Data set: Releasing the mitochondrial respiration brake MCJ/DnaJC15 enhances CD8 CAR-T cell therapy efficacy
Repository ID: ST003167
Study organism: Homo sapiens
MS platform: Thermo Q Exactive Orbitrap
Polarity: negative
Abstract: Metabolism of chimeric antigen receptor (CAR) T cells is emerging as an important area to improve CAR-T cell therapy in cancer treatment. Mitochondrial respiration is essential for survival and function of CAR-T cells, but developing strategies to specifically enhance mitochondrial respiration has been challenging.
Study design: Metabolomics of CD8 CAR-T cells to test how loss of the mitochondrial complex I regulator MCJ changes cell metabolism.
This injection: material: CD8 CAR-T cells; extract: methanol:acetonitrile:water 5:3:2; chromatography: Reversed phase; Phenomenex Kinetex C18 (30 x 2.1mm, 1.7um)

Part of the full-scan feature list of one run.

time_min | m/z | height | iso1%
0.76 | 115.915 | 1.4e4 | -
0.76 | 166.834 | 7.2e3 | -
0.76 | 283.264 | 6.2e5 | 19
0.76 | 131.034 | 2.5e4 | -
0.76 | 162.841 | 1.8e4 | -
0.76 | 164.839 | 1.5e4 | -
0.76 | 119.946 | 1.1e4 | -
0.76 | 407.265 | 6.0e3 | -
0.76 | 104.034 | 5.7e3 | -
0.76 | 747.980 | 3.9e3 | -
0.77 | 389.309 | 4.7e4 | 23
0.77 | 126.030 | 4.1e4 | -
0.77 | 365.266 | 5.1e3 | -
0.77 | 153.867 | 4.3e3 | -
0.78 | 225.795 | 1.6e4 | -
0.79 | 98.938 | 1.4e4 | -
0.80 | 71.012 | 9.8e4 | -
0.80 | 329.288 | 8.9e3 | -
0.81 | 115.919 | 1.9e6 | 0
0.81 | 114.935 | 4.6e5 | -
0.81 | 113.925 | 9.4e4 | -
0.81 | 87.007 | 6.4e4 | -
0.81 | 99.924 | 5.8e4 | -
0.81 | 131.943 | 3.9e4 | -
0.81 | 212.834 | 1.7e4 | -
0.81 | 99.007 | 9.4e3 | -
0.81 | 149.046 | 4.1e3 | -
0.82 | 116.933 | 2.0e5 | -
0.82 | 167.833 | 4.2e3 | -
0.82 | 101.026 | 3.9e3 | -
0.82 | 100.925 | 7.1e3 | -
0.83 | 127.896 | 2.7e4 | -
0.83 | 153.991 | 4.1e3 | -
0.84 | 71.012 | 9.3e4 | -
0.84 | 115.932 | 4.9e3 | -
0.84 | 208.921 | 4.4e3 | -
0.84 | 429.213 | 4.1e3 | -
0.85 | 161.044 | 1.5e5 | -
0.85 | 73.028 | 8.5e4 | -
0.85 | 158.911 | 1.8e4 | -
0.85 | 255.822 | 1.1e4 | -
0.85 | 194.905 | 6.5e3 | -
0.86 | 132.922 | 2.3e4 | -
0.86 | 115.915 | 1.3e4 | -
0.86 | 268.801 | 4.2e3 | -
0.86 | 271.835 | 3.9e3 | -
0.87 | 197.807 | 1.8e5 | 2
0.87 | 195.810 | 1.4e5 | -
0.87 | 99.924 | 5.2e4 | -
0.87 | 160.841 | 1.9e4 | -
0.87 | 201.801 | 1.8e4 | -
0.87 | 142.943 | 1.4e4 | -
0.87 | 257.819 | 1.3e4 | -
0.87 | 193.815 | 8.5e3 | -
0.87 | 490.130 | 7.7e3 | 37
0.87 | 261.775 | 6.3e3 | -
0.87 | 259.816 | 4.9e3 | -
0.87 | 103.039 | 1.0e5 | -
0.87 | 162.838 | 1.6e4 | -
0.87 | 263.772 | 5.7e3 | -
0.88 | 248.973 | 1.8e4 | -
0.88 | 269.838 | 4.3e3 | -
0.89 | 82.953 | 4.4e4 | -
0.89 | 84.950 | 1.3e4 | -
0.89 | 221.842 | 4.3e3 | -
0.90 | 134.864 | 1.0e5 | -
0.90 | 99.924 | 5.7e4 | -
0.90 | 98.948 | 5.5e4 | -
0.90 | 136.862 | 4.4e4 | -
0.90 | 157.871 | 7.7e3 | -
0.91 | 132.867 | 1.3e5 | -
0.91 | 103.039 | 1.1e5 | -
0.91 | 155.873 | 1.6e4 | -
0.91 | 142.924 | 5.4e3 | -
0.93 | 138.859 | 6.9e3 | -
0.93 | 103.039 | 1.1e5 | -
0.93 | 534.409 | 7.3e3 | 22
0.94 | 89.023 | 1.4e6 | -
0.94 | 785.671 | 3.2e4 | 60
0.94 | 929.767 | 4.4e3 | 64
0.94 | 112.921 | 4.2e3 | -
0.94 | 312.884 | 4.1e3 | -
0.94 | 449.294 | 3.9e3 | -
0.95 | 509.361 | 5.4e3 | 49
0.96 | 132.867 | 1.1e5 | -
0.96 | 533.406 | 1.7e4 | -
0.96 | 473.385 | 1.3e4 | 29
0.96 | 174.933 | 8.9e3 | -
0.96 | 747.480 | 5.5e3 | -
0.96 | 701.594 | 5.0e3 | -
0.96 | 617.482 | 4.4e3 | 59
0.99 | 113.925 | 6.9e4 | -
0.99 | 144.963 | 6.2e3 | -
0.99 | 187.041 | 5.6e3 | -
